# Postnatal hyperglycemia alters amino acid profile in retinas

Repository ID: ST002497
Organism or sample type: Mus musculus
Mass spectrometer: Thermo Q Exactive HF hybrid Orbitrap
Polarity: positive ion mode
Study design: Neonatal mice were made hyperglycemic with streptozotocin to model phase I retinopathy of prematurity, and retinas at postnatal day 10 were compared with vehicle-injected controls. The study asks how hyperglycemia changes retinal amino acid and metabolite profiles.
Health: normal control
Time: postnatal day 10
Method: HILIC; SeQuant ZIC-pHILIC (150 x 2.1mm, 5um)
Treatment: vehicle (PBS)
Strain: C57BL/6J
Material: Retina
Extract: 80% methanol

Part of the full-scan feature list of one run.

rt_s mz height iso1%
743 443.1343 7.2e4 -
743 637.1370 7.0e4 18
743 257.0417 6.8e4 -
743 171.0052 5.1e4 -
744 358.1218 2.9e5 12
744 298.0965 8.0e4 -
744 246.1558 6.9e4 -
744 218.1133 5.4e4 -
744 272.1714 4.5e4 -
744 297.0344 4.0e4 -
744 282.0347 3.9e4 -
744 164.0667 3.9e4 -
747 191.0661 4.7e5 6
747 241.1292 1.7e5 8
747 156.0420 7.5e4 -
747 132.0495 4.2e4 -
747 188.1153 3.7e4 -
748 234.0768 2.0e5 -
748 149.0557 9.9e4 -
748 162.9844 5.3e4 -
748 169.9858 4.5e4 -
750 365.1052 3.6e5 14
750 255.0642 2.0e5 8
750 332.1562 1.9e5 13
750 97.9919 1.9e5 -
750 213.0480 1.7e5 -
750 302.1637 1.4e5 25
750 349.0541 1.2e5 10
750 128.9537 9.6e4 -
750 156.1124 7.9e4 -
750 284.0850 5.6e4 -
750 245.0419 4.2e4 -
750 277.0462 4.0e4 -
751 330.0727 1.1e5 -
751 255.0084 1.1e5 -
751 450.1583 9.7e4 23
751 162.0872 9.4e4 -
751 450.1275 5.1e4 -
751 146.1653 4.6e4 -
751 137.9839 4.1e4 -
751 260.0737 4.0e4 -
752 218.1498 8.1e4 -
752 309.1376 4.5e4 -
754 184.1172 8.8e4 -
754 156.1111 7.3e4 -
754 156.0405 5.6e4 -
754 257.0740 5.0e4 -
754 170.0117 4.4e4 -
755 134.0813 2.2e5 -
755 185.9901 1.8e5 -
755 241.9853 8.5e4 -
757 327.0089 1.1e5 -
757 273.1190 8.4e4 -
757 270.1003 5.9e4 -
757 304.0999 5.3e4 -
757 468.0281 3.8e4 -
757 233.0266 3.7e4 -
758 106.0867 3.6e5 -
758 277.1391 3.4e5 12
758 205.0347 1.7e5 -
758 292.1135 7.5e4 -
758 257.1527 7.3e4 -
758 364.9939 6.5e4 -
758 158.1287 6.4e4 -
758 262.0261 6.3e4 -
758 120.9664 4.5e4 -
758 220.9997 4.0e4 -
760 241.0486 3.9e5 6
760 446.0465 1.9e5 -
760 343.0120 1.8e5 -
760 325.0921 1.8e5 -
760 141.9948 1.3e5 -
760 184.0267 9.7e4 -
760 466.0208 8.8e4 -
760 587.0667 7.0e4 -
760 382.0677 5.6e4 -
760 347.1671 5.1e4 -
760 505.2366 4.6e4 -
761 172.0716 3.1e5 5
761 565.0840 1.6e5 -
761 706.1031 4.7e4 -
762 220.0035 3.5e5 -
762 212.1517 5.3e4 -
763 353.1139 2.9e5 9
763 663.0617 6.3e4 -
763 181.0829 4.8e4 -
763 272.1350 3.8e4 -
765 213.0982 4.6e5 -
765 281.1033 2.8e5 6
765 282.1180 2.6e5 11
765 522.0417 5.1e4 -
765 761.0379 4.2e4 -
766 278.1245 3.6e5 11
766 143.0235 7.6e4 -
766 422.9784 5.7e4 -
766 261.1190 4.9e4 -
766 210.0606 4.5e4 -
766 348.0700 3.8e4 -
766 210.0971 3.8e4 -
767 184.1172 1.0e5 -
767 381.0221 6.6e4 -
767 192.0499 6.5e4 -
767 372.0452 4.9e4 -
767 142.1185 4.3e4 -
769 221.0766 1.8e5 -
769 97.0290 9.9e4 -
769 299.9697 9.3e4 -
769 337.9797 7.7e4 -
769 545.9872 4.4e4 -
769 478.9992 4.4e4 -
769 248.0527 3.8e4 -
770 338.0760 2.4e5 7
770 240.0029 1.5e5 -
770 271.1049 4.6e4 -
770 465.0783 4.4e4 -
771 218.9840 1.0e5 -
771 184.1196 6.6e4 -
771 379.9362 6.4e4 -
771 502.9448 5.3e4 -
774 402.0560 1.0e5 11
774 459.9027 8.4e4 -
774 196.9609 6.6e4 -
774 248.0874 5.9e4 -
775 98.9847 3.6e5 -
775 278.0633 3.1e5 6
775 116.0111 2.3e5 -
775 261.0367 2.3e5 5
775 243.0262 1.1e5 -
775 145.0192 6.2e4 -
777 270.0639 2.3e5 10
777 140.0109 1.4e5 -
778 416.8604 4.6e4 -
780 283.0187 1.0e5 -
780 438.8424 3.9e4 -
781 334.1177 6.0e4 -
782 335.0735 2.5e5 10
784 256.9275 1.5e5 -
784 336.8938 7.5e4 -
784 353.9205 5.0e4 -
785 279.6858 1.1e5 38
785 358.8758 5.2e4 -
785 171.0052 5.1e4 -
788 278.9095 6.9e4 -
788 198.0759 5.0e4 -
789 233.1131 3.0e5 9
790 176.9615 2.1e5 -
790 380.1121 5.8e4 -
790 184.0275 5.1e4 -
790 193.9879 3.9e4 -
792 572.2705 6.2e4 -
792 329.1566 5.3e4 -
793 389.1318 6.6e4 -
794 948.2152 2.6e5 -
794 273.0366 1.3e5 7
794 313.0291 8.0e4 -
794 237.0156 7.3e4 -
794 219.0051 7.2e4 -
794 469.0498 5.9e4 -
794 346.0408 4.1e4 -
794 308.0743 4.0e4 -
794 291.0473 3.7e4 -
796 101.1079 6.1e4 -
797 508.0033 1.5e5 10
797 947.9643 1.3e5 95
797 758.5727 5.3e4 48
797 285.1207 3.7e4 -
799 948.4656 2.9e5 10
799 205.0818 1.7e5 -
799 303.0473 1.4e5 -
799 777.8847 1.3e5 9
799 758.7736 8.9e4 -
799 759.1733 7.0e4 -
799 218.1246 6.6e4 -
799 316.0790 6.5e4 -
799 343.0398 5.2e4 -
799 321.0578 4.9e4 -
800 276.1551 2.6e5 11
800 214.0907 2.5e5 -
800 948.7162 2.1e5 -
800 522.2032 1.1e5 21
800 758.9733 8.8e4 -
800 777.6341 7.6e4 123
800 949.2159 5.7e4 -
800 527.1584 4.9e4 23
800 759.3743 4.3e4 -
801 184.0293 4.3e4 -
801 429.1110 3.7e4 -
803 331.0357 3.9e4 -
804 589.0447 1.9e5 18
804 190.1186 7.4e4 -
804 665.0399 7.2e4 19
804 778.3860 5.6e4 -
805 359.0848 1.1e5 13
805 562.1553 9.4e4 20
805 484.1168 6.8e4 19
805 212.1505 5.3e4 -
805 184.1186 5.2e4 -
807 233.1494 1.7e5 10
807 611.0268 4.0e4 -
808 219.1338 7.3e4 -
810 618.0742 2.6e5 -
810 180.0445 1.9e5 -
810 383.1159 1.1e5 11
810 278.0214 9.5e4 -
810 572.7680 8.0e4 -
810 572.5173 7.7e4 55
810 158.0270 5.9e4 -
811 244.0791 4.3e5 6
811 706.2267 1.4e5 -
811 304.1614 1.2e5 11
811 366.0964 1.2e5 15
811 319.1134 7.8e4 -
811 295.9963 7.4e4 -
811 105.0428 6.7e4 -
811 262.1396 4.3e4 -
811 301.0704 4.0e4 -
811 763.0197 3.8e4 85
813 191.0662 4.3e5 5
814 245.0564 4.2e4 -
815 405.1616 2.9e5 18
815 618.3244 1.1e5 -
815 212.0402 4.1e4 -
817 617.9490 2.9e5 -
817 152.0567 2.5e5 -
817 705.9403 1.1e5 -
817 262.0504 1.1e5 -
817 291.1193 9.5e4 -
817 617.6981 8.6e4 -
817 618.4499 7.5e4 -
817 705.7969 5.7e4 -
818 386.0470 2.7e5 11
819 617.8237 2.0e5 -
819 334.1242 1.5e5 15
819 706.5135 7.6e4 -
819 538.0838 4.4e4 -
819 313.1114 4.2e4 -
822 706.0836 1.5e5 -
822 587.6193 5.4e4 84
824 373.0464 4.2e4 -
824 290.1455 3.8e4 -
825 372.5447 1.9e5 -
825 744.0833 1.2e5 23
825 706.6554 4.5e4 -
826 283.0186 1.1e5 -
826 618.5754 4.6e4 -
829 225.0156 5.6e4 -
831 278.0633 1.9e5 7
831 123.0556 9.2e4 -
831 306.0955 7.8e4 -
831 171.0764 4.6e4 -
831 446.1170 4.3e4 -
831 88.0400 4.2e4 -
832 287.0870 2.6e5 10
832 408.1611 2.4e5 18
832 343.0536 2.0e5 14
832 706.3701 1.3e5 -
832 102.0555 1.0e5 -
832 322.1243 1.0e5 -
832 609.1891 8.3e4 20
832 475.2036 7.9e4 18
832 349.0615 7.0e4 -
832 447.0387 6.8e4 -
832 241.0817 6.3e4 -
832 320.1084 6.0e4 -
832 304.0247 6.0e4 -
832 375.1145 5.9e4 -
832 269.0768 5.2e4 -
832 488.1640 5.1e4 -
832 626.2156 4.4e4 -
832 823.5970 4.2e4 -
832 352.1169 3.9e4 -
832 158.0447 3.7e4 -
834 84.0451 4.3e5 4
834 261.0368 2.6e5 6
834 618.1996 1.8e5 -
834 538.1681 1.2e5 17
834 278.1001 8.8e4 -
834 243.0263 8.5e4 -
834 260.0763 7.8e4 -
834 603.1760 5.9e4 -
834 260.0529 4.0e4 -
834 488.1909 3.7e4 -
835 263.0872 1.9e5 10
835 305.1970 4.9e4 26
835 214.0708 4.8e4 -
836 187.0001 4.0e4 -
838 449.0770 2.1e5 14
838 431.1022 1.8e5 11
838 404.0253 1.1e5 -
839 334.0352 1.0e5 -
842 243.0738 2.1e5 -
842 347.1670 5.7e4 -
846 291.0819 1.4e5 12
846 336.1398 7.5e4 -
847 142.9480 4.2e5 -
847 104.1263 2.9e5 -
847 537.0992 1.2e5 33
847 313.0638 1.1e5 9
847 265.0556 5.2e4 -
848 105.1043 1.3e5 -
848 249.0714 9.4e4 -
850 114.1281 9.6e4 -
850 300.8914 5.8e4 -
851 290.0979 1.2e5 15
851 74.1089 7.6e4 -
851 217.9499 7.2e4 -
851 192.0499 4.8e4 -
851 297.9163 4.4e4 -
851 308.1082 4.0e4 -
853 164.9299 1.0e5 -
853 104.1647 9.5e4 -
853 240.9246 8.1e4 -
853 220.9251 7.4e4 -
853 205.1181 6.6e4 -
854 621.5699 3.0e5 -
854 262.9065 9.5e4 -
854 157.0799 8.8e4 -
854 319.1609 7.1e4 -
854 593.1853 4.7e4 -
854 137.9838 4.4e4 -
854 316.9609 3.9e4 -
854 260.0105 3.8e4 -
855 709.7921 4.1e5 -
855 621.3191 3.9e5 -
855 621.4449 3.2e5 -
855 621.1940 2.9e5 -
855 261.0367 2.4e5 -
855 709.6490 1.6e5 37
855 218.9840 1.3e5 -
855 128.9536 1.1e5 -
855 198.9432 7.9e4 -
857 104.1453 2.0e5 -
857 104.0686 1.7e5 -
857 74.1085 8.5e4 -
857 594.4356 4.8e4 -
857 677.3523 3.7e4 -
859 238.0377 3.5e5 8
859 355.0187 1.9e5 -
859 377.0007 7.4e4 -
859 164.9203 4.2e4 -
860 621.6954 2.0e5 -
860 621.0686 1.1e5 -
860 593.0593 9.0e4 -
860 260.0195 5.6e4 -
860 677.6382 4.2e4 -
860 182.0842 3.9e4 -
861 710.5084 1.7e5 -
861 258.6623 7.1e4 -
861 372.0451 6.2e4 -
861 592.9336 6.1e4 -
861 106.1075 5.6e4 -
861 262.8972 5.4e4 -
861 330.0726 4.5e4 -
861 149.0233 3.8e4 -
863 710.3652 3.0e5 -
863 828.7588 8.1e4 -
863 74.0858 4.4e4 -
864 105.0907 2.3e5 -
864 257.1526 1.2e5 -
864 827.7558 8.0e4 -
864 104.1727 4.6e4 -
864 144.1131 4.5e4 -
864 104.1611 4.3e4 -
865 104.0964 2.7e5 -
867 484.2765 9.8e4 -
867 461.6159 5.1e4 -
869 828.0903 2.2e5 127
869 590.0897 1.4e5 -
869 399.1445 7.2e4 -
869 270.0581 5.9e4 -
869 353.4260 5.0e4 -
869 724.2166 4.5e4 -
869 279.2494 4.1e4 -
869 701.7814 3.7e4 -
870 234.0768 1.9e5 -
870 827.9237 1.9e5 110
870 110.0717 1.6e5 -
870 86.0971 8.9e4 -
870 103.8159 8.3e4 -
870 104.3997 7.6e4 -
870 657.1494 7.4e4 -
870 326.0564 7.1e4 -
870 226.1912 5.3e4 -
870 339.3449 3.9e4 -
870 828.9243 3.9e4 -
870 349.1716 3.8e4 -
872 290.1456 4.3e5 11
872 248.0761 1.3e5 -
872 484.1165 1.1e5 -
872 621.8202 1.0e5 -
872 993.7065 9.4e4 -
872 148.0966 8.3e4 -
872 993.5061 8.2e4 -
872 657.1232 7.3e4 -
872 993.9063 7.2e4 -
872 100.1128 6.6e4 -
872 712.1301 6.3e4 -
872 628.3107 5.8e4 -
872 214.0991 5.3e4 -
872 613.4332 5.2e4 -
